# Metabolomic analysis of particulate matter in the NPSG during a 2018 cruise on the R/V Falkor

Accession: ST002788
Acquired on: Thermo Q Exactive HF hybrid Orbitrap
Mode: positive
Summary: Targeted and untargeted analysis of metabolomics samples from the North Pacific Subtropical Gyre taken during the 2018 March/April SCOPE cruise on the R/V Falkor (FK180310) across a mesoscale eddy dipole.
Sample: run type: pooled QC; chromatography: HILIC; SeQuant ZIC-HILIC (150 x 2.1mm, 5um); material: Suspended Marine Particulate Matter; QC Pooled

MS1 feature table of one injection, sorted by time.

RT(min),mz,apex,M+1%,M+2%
19.96,84.045,2.9e4,-,-
19.97,290.269,3.1e4,-,-
19.97,161.999,3.0e4,-,-
19.99,167.013,1.0e5,-,-
20.00,104.908,5.0e4,-,-
20.00,145.934,4.1e4,-,-
20.00,89.060,4.1e4,-,-
20.02,142.054,2.0e5,-,-
20.02,258.134,3.3e4,-,-
20.05,212.986,3.8e4,-,-
20.05,137.981,3.5e4,-,-
20.05,224.988,3.3e4,-,-
20.08,98.995,8.6e4,-,-
20.08,130.967,5.4e4,-,-
20.08,185.154,2.9e4,-,-
20.09,140.997,8.7e4,-,-
20.09,165.064,6.3e4,-,-
20.09,121.065,3.1e4,-,-
20.11,95.050,7.7e4,-,-
20.14,345.916,3.8e4,-,-
20.14,143.107,3.4e4,-,-
20.14,159.008,3.3e4,-,-
20.14,256.264,3.1e4,-,-
20.16,222.024,3.3e4,-,-
20.17,212.938,6.1e4,-,-
20.17,122.689,3.6e4,-,-
20.17,123.394,3.4e4,-,-
20.17,232.191,3.3e4,-,-
20.17,274.274,3.2e4,-,-
20.17,96.056,3.0e4,-,-
20.19,183.138,3.6e4,-,-
20.19,133.101,3.4e4,-,-
20.19,232.984,3.4e4,-,-
20.20,143.011,9.8e4,-,-
20.20,143.040,4.3e4,-,-
20.20,228.232,3.1e4,-,-
20.22,313.144,3.3e4,-,-
20.22,115.095,3.2e4,-,-
20.22,137.056,2.9e4,-,-
20.23,140.021,1.4e5,-,-
20.23,199.181,3.4e4,-,-
20.25,173.993,1.2e5,-,-
20.25,132.966,1.0e5,-,-
20.25,125.986,6.6e4,-,-
20.25,238.951,5.2e4,-,-
20.26,130.933,8.0e4,-,-
20.26,116.989,3.8e4,-,-
20.26,93.022,3.6e4,-,-
20.26,153.128,3.1e4,-,-
20.28,128.019,7.3e4,-,-
20.29,267.977,5.8e4,-,-
20.29,112.084,3.2e4,-,-
20.29,396.970,3.1e4,-,-
20.29,169.046,2.9e4,-,-
20.31,95.050,6.7e4,-,-
20.31,117.091,3.0e4,-,-
20.36,223.987,1.2e5,-,-
20.36,121.065,3.2e4,-,-
20.37,154.948,1.1e5,-,-
20.37,302.925,8.5e4,-,-
20.37,368.897,7.1e4,-,-
20.37,303.926,4.0e4,-,-
20.37,318.112,3.5e4,-,-
20.37,370.895,3.4e4,-,-
20.37,369.898,3.0e4,-,-
20.37,302.196,3.0e4,-,-
20.40,221.023,1.3e5,-,-
20.40,73.077,3.0e4,-,-
20.42,434.869,3.3e4,-,-
20.43,179.997,8.9e4,-,-
20.45,195.975,1.8e5,-,-
20.46,614.790,4.1e4,-,-
20.46,179.964,3.8e4,-,-
20.46,237.001,3.2e4,-,-
20.48,178.963,1.5e5,-,-
20.48,245.969,5.8e4,-,-
20.48,239.964,5.5e4,-,-
20.48,224.950,3.7e4,-,-
20.49,220.920,2.1e5,-,-
20.49,98.991,1.6e5,-,-
20.49,222.953,1.2e5,-,-
20.49,261.946,9.7e4,-,-
20.49,196.974,7.4e4,-,-
20.49,289.958,5.5e4,-,-
20.51,80.980,2.3e5,-,-
20.51,204.942,5.0e4,-,-
20.51,285.961,4.7e4,-,-
20.51,81.981,3.4e4,-,-
20.52,140.017,1.5e5,-,-
20.52,218.955,1.5e5,-,-
20.52,85.077,1.4e5,-,-
20.52,286.924,1.3e5,-,-
20.52,101.071,1.2e5,-,-
20.52,246.932,9.8e4,-,-
20.52,165.031,7.7e4,-,-
20.52,219.956,5.1e4,-,-
20.52,236.897,3.7e4,-,-
20.52,166.086,3.7e4,-,-
20.52,142.014,3.4e4,-,-
20.54,260.912,2.0e5,-,-
20.54,288.924,1.2e5,-,-
20.54,245.935,1.1e5,-,-
20.54,300.904,9.3e4,-,-
20.54,150.001,8.1e4,-,-
20.54,166.922,3.8e4,-,-
20.55,78.956,5.8e4,-,-
20.55,179.011,5.7e4,-,-
20.55,220.953,4.7e4,-,-
20.57,136.022,5.0e4,-,-
20.58,165.012,1.5e5,-,-
20.58,326.884,1.3e5,-,-
20.58,310.906,9.3e4,-,-
20.58,206.915,5.5e4,-,-
20.58,222.917,3.5e4,-,-
20.60,392.855,1.0e5,-,-
20.60,174.946,1.0e5,-,-
20.60,564.792,5.6e4,-,-
20.61,189.957,8.7e4,-,-
20.61,366.876,5.6e4,-,-
20.63,138.983,7.9e4,-,-
20.63,152.047,7.3e4,-,-
20.63,152.128,6.1e4,-,-
20.63,140.082,5.7e4,-,-
20.63,226.905,5.6e4,-,-
20.63,84.064,4.8e4,-,-
20.64,482.842,2.0e5,-,-
20.64,227.333,9.5e4,-,-
20.64,164.034,6.6e4,-,-
20.64,327.141,5.8e4,-,-
20.66,352.896,1.1e5,-,-
20.66,341.157,6.0e4,-,-
20.67,285.928,1.2e5,-,-
20.67,376.878,9.7e4,-,-
20.67,177.976,6.0e4,-,-
20.67,184.920,5.4e4,-,-
20.69,458.827,1.1e5,-,-
20.70,334.898,1.5e5,-,-
20.70,89.108,1.0e5,-,-
20.70,608.794,9.0e4,-,-
20.70,418.868,8.9e4,-,-
20.72,91.543,9.0e4,-,-
20.72,113.071,8.0e4,-,-
20.72,255.120,7.7e4,-,-
20.73,83.038,1.4e5,-,-
20.73,188.948,1.2e5,-,-
20.73,83.536,8.9e4,-,-
20.73,360.896,8.0e4,-,-
20.75,438.865,2.3e5,-,-
20.75,425.853,2.1e5,-,-
20.75,229.950,1.8e5,-,-
20.75,253.917,1.1e5,-,-
20.75,234.077,9.3e4,-,-
20.75,237.110,7.0e4,-,-
20.76,129.061,1.5e5,-,-
20.76,548.815,1.5e5,-,-
20.76,524.812,1.4e5,-,-
20.76,148.967,1.2e5,-,-
20.76,588.807,9.4e4,-,-
20.76,188.948,9.1e4,-,-
20.76,80.948,5.9e4,-,-
20.78,181.122,1.2e5,-,-
20.78,677.775,1.1e5,-,-
20.78,271.115,1.1e5,-,-
20.78,269.136,8.2e4,-,-
20.78,236.072,7.1e4,-,-
20.79,348.878,1.5e5,-,-
20.79,60.064,9.0e4,-,-
20.81,60.056,1.1e5,-,-
20.81,654.779,1.0e5,-,-
20.81,142.967,6.5e4,-,-
20.82,467.350,1.5e5,-,-
20.82,283.115,1.0e5,-,-
20.82,313.996,9.2e4,-,-
20.84,454.843,2.2e5,-,-
20.84,418.847,1.6e5,-,-
20.84,163.978,1.1e5,-,-
20.84,560.358,9.7e4,-,-
20.84,329.157,8.9e4,-,-
20.84,708.811,7.5e4,-,-
20.85,292.876,1.8e5,-,-
20.85,128.876,1.8e5,-,-
20.85,332.869,1.3e5,-,-
20.85,254.913,1.2e5,-,-
20.85,267.121,8.7e4,-,-
20.85,61.975,8.7e4,-,-
20.87,637.782,2.4e5,-,-
20.87,128.878,2.0e5,-,-
20.87,119.090,1.1e5,-,-
20.87,103.051,1.1e5,-,-
20.87,615.799,1.0e5,-,-
20.87,646.307,7.3e4,-,-
20.88,254.932,2.3e5,-,-
20.88,341.157,1.3e5,-,-
20.88,743.748,1.1e5,-,-
20.88,294.913,1.0e5,-,-
20.88,582.840,9.4e4,-,-
20.90,782.737,1.8e5,-,-
20.90,234.077,1.0e5,-,-
20.90,97.077,8.3e4,-,-
20.90,95.050,6.6e4,-,-
